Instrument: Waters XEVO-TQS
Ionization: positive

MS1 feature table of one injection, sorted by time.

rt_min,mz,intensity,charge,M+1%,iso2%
12.69,160.601,1.8e6,-,-,-
12.69,274.722,1.7e6,-,-,-
12.69,293.924,1.7e6,-,-,-
12.69,478.706,1.7e6,-,-,-
12.69,432.111,1.5e6,-,-,-
12.69,408.365,1.5e6,-,-,-
12.69,176.794,1.4e6,-,-,-
12.69,167.513,1.3e6,-,-,-
12.69,235.999,1.2e6,-,-,-
12.74,191.259,7.7e6,-,-,-
12.74,156.953,3.1e6,-,-,-
12.74,151.064,3.0e6,-,-,-
12.74,169.562,2.6e6,-,-,-
12.74,79.122,2.4e6,-,-,-
12.74,149.592,2.3e6,-,-,-
12.74,263.009,2.1e6,-,-,-
12.74,78.482,1.8e6,-,-,-
12.74,151.000,1.7e6,-,-,-
12.74,227.614,1.3e6,-,-,-
12.74,198.108,1.2e6,-,-,-
12.74,479.090,1.2e6,-,-,-
12.74,224.734,1.0e6,-,-,-
12.80,168.473,9.1e6,-,-,-
12.80,78.802,3.2e6,-,-,-
12.80,165.017,2.8e6,-,-,-
12.80,167.641,2.6e6,-,-,-
12.80,188.891,1.9e6,-,-,-
12.80,158.809,1.8e6,-,-,-
12.80,347.688,1.7e6,-,-,-
12.80,97.748,1.7e6,-,-,-
12.80,225.758,1.6e6,-,-,-
12.80,98.772,1.5e6,-,-,-
12.80,150.488,1.2e6,-,-,-
12.85,150.680,3.4e6,-,-,-
12.85,171.034,2.5e6,-,-,-
12.85,431.983,1.9e6,-,-,-
12.85,198.044,1.6e6,-,-,-
12.85,274.978,1.3e6,-,-,-
12.85,279.266,1.2e6,-,-,-
12.90,174.938,3.2e6,-,-,-
12.90,260.769,3.0e6,-,-,-
12.90,164.761,2.6e6,-,-,-
12.90,150.744,2.0e6,-,-,-
12.90,165.145,1.9e6,-,-,-
12.90,176.922,1.9e6,-,-,-
12.90,157.209,1.8e6,-,-,-
12.90,295.076,1.8e6,-,-,-
12.90,159.065,1.5e6,-,-,-
12.90,234.975,1.4e6,-,-,-
12.90,97.684,1.4e6,-,-,-
12.90,263.073,1.2e6,-,-,-
12.96,156.633,3.3e6,-,-,-
12.96,157.145,2.1e6,-,-,-
12.96,200.604,2.1e6,-,-,-
12.96,294.820,1.9e6,-,-,-
12.96,98.836,1.7e6,-,-,-
12.96,275.042,1.4e6,-,-,-
12.96,227.678,1.4e6,-,-,-
13.01,190.619,7.4e6,-,-,-
13.01,191.323,5.4e6,-,-,-
13.01,336.935,3.5e6,-,-,-
13.01,167.705,2.7e6,-,-,-
13.01,160.793,2.6e6,-,-,-
13.01,234.783,2.1e6,-,-,-
13.01,192.283,1.7e6,-,-,-
13.01,188.827,1.7e6,-,-,-
13.01,345.576,1.6e6,-,-,-
13.01,312.741,1.3e6,-,-,-
13.06,190.747,9.5e6,-,-,-
13.06,170.074,3.2e6,-,-,-
13.06,336.679,3.0e6,-,-,-
13.06,146.776,2.7e6,-,-,-
13.06,312.293,2.1e6,-,-,-
13.06,150.168,1.9e6,-,-,-
13.06,182.107,1.8e6,-,-,-
13.06,230.494,1.8e6,-,-,-
13.06,293.796,1.8e6,-,-,-
13.06,228.190,1.5e6,-,-,-
13.06,158.873,1.5e6,-,-,-
13.06,177.050,1.5e6,-,-,-
13.06,135.895,1.2e6,-,-,-
13.11,167.257,9.4e6,-,-,-
13.11,313.445,2.9e6,-,-,-
13.11,147.160,2.4e6,-,-,-
13.11,307.877,1.5e6,-,-,-
13.11,188.699,1.5e6,-,-,-
13.11,274.658,1.2e6,-,-,-
13.11,295.780,1.1e6,-,-,-
13.17,201.052,2.9e6,-,-,-
13.17,117.525,2.5e6,-,-,-
13.17,167.833,2.4e6,-,-,-
13.17,294.052,2.0e6,-,-,-
13.17,278.626,1.9e6,-,-,-
13.17,150.808,1.9e6,-,-,-
13.17,435.055,1.8e6,-,-,-
13.17,293.475,1.8e6,-,-,-
13.17,279.074,1.8e6,-,-,-
13.17,431.919,1.7e6,-,-,-
13.17,192.667,1.5e6,-,-,-
13.17,261.217,1.3e6,-,-,-
13.17,295.012,1.1e6,-,-,-
13.22,146.712,3.2e6,-,-,-
13.22,191.643,3.1e6,-,-,-
13.22,189.083,2.4e6,-,-,-
13.22,191.515,2.3e6,-,-,-
13.22,293.604,2.2e6,-,-,-
13.22,197.724,2.2e6,-,-,-
13.22,97.940,2.0e6,-,-,-
13.22,170.650,1.9e6,-,-,-
13.22,120.534,1.5e6,-,-,-
13.22,176.986,1.5e6,-,-,-
13.22,274.914,1.4e6,-,-,-
13.22,168.345,1.2e6,-,-,-
13.22,314.981,9.5e5,-,-,-
13.27,149.720,3.4e6,-,-,-
13.27,78.866,3.1e6,-,-,-
13.27,279.138,2.6e6,-,-,-
13.27,170.842,2.6e6,-,-,-
13.27,278.690,2.4e6,-,-,-
13.27,260.513,2.2e6,-,-,-
13.27,170.586,2.2e6,-,-,-
13.27,228.126,1.8e6,-,-,-
13.27,234.911,1.7e6,-,-,-
13.32,175.002,3.4e6,-,-,-
13.32,169.626,3.3e6,-,-,-
13.32,174.746,2.9e6,-,-,-
13.32,293.667,1.9e6,-,-,-
13.32,235.743,1.7e6,-,-,-
13.32,192.923,1.6e6,-,-,-
13.32,225.822,1.6e6,-,-,-
13.32,262.945,1.4e6,-,-,-
13.32,318.630,1.3e6,-,-,-
13.32,174.426,1.2e6,-,-,-
13.32,478.642,1.2e6,-,-,-
13.38,148.440,4.4e6,-,-,-
13.38,257.953,2.1e6,-,-,-
13.38,346.088,1.8e6,-,-,-
13.38,260.449,1.3e6,-,-,-
13.43,149.336,4.8e6,-,-,-
13.43,150.104,3.0e6,-,-,-
13.43,311.717,2.7e6,-,-,-
13.43,293.539,2.1e6,-,-,-
13.43,261.153,2.0e6,-,-,-
13.43,164.569,2.0e6,-,-,-
13.43,177.178,1.9e6,-,-,-
13.43,345.960,1.8e6,-,-,-
13.43,278.498,1.5e6,-,-,-
13.43,98.964,1.4e6,-,-,-
13.43,98.004,1.4e6,-,-,-
13.43,150.616,1.4e6,-,-,-
13.43,434.607,1.2e6,-,-,-
13.48,156.761,2.9e6,-,-,-
13.48,156.441,1.8e6,-,-,-
13.48,200.604,1.8e6,-,-,-
13.48,363.945,1.6e6,-,-,-
13.48,295.844,1.1e6,-,-,-
13.54,96.468,6.5e6,-,-,-
13.54,191.451,2.6e6,-,-,-
13.54,227.998,1.9e6,-,-,-
13.54,176.858,1.6e6,-,-,-
13.54,227.742,1.6e6,-,-,-
13.54,431.727,1.5e6,-,-,-
13.54,151.192,1.3e6,-,-,-
13.54,181.723,1.2e6,-,-,-
13.54,228.766,1.2e6,-,-,-
13.54,171.290,1.1e6,-,-,-
13.59,175.066,3.1e6,-,-,-
13.59,336.615,2.5e6,-,-,-
13.59,149.656,2.2e6,-,-,-
13.59,312.869,2.1e6,-,-,-
13.59,364.073,2.0e6,-,-,-
13.59,311.589,1.7e6,-,-,-
13.59,97.812,1.5e6,-,-,-
13.59,235.039,1.4e6,-,-,-
13.59,158.745,1.4e6,-,-,-
13.59,150.680,1.3e6,-,-,-
13.59,313.061,1.0e6,-,-,-
13.64,149.912,2.4e6,-,-,-
13.64,164.889,2.4e6,-,-,-
13.64,234.847,1.9e6,-,-,-
13.64,150.552,1.5e6,-,-,-
13.69,174.874,3.4e6,-,-,-
13.69,164.633,2.4e6,-,-,-
13.69,160.985,2.3e6,-,-,-
13.69,156.569,2.2e6,-,-,-
13.69,99.028,2.1e6,-,-,-
13.69,167.577,1.8e6,-,-,-
13.69,160.601,1.8e6,-,-,-
13.69,363.753,1.1e6,-,-,-
13.75,235.615,1.6e6,-,-,-
13.75,432.047,1.5e6,-,-,-
13.75,262.753,1.5e6,-,-,-
13.75,279.202,1.5e6,-,-,-
13.75,99.156,1.4e6,-,-,-
13.75,78.482,1.3e6,-,-,-
13.75,318.822,1.3e6,-,-,-
13.80,191.195,9.2e6,-,-,-
13.80,277.026,2.6e6,-,-,-
13.80,78.610,2.6e6,-,-,-
13.80,149.400,2.4e6,-,-,-
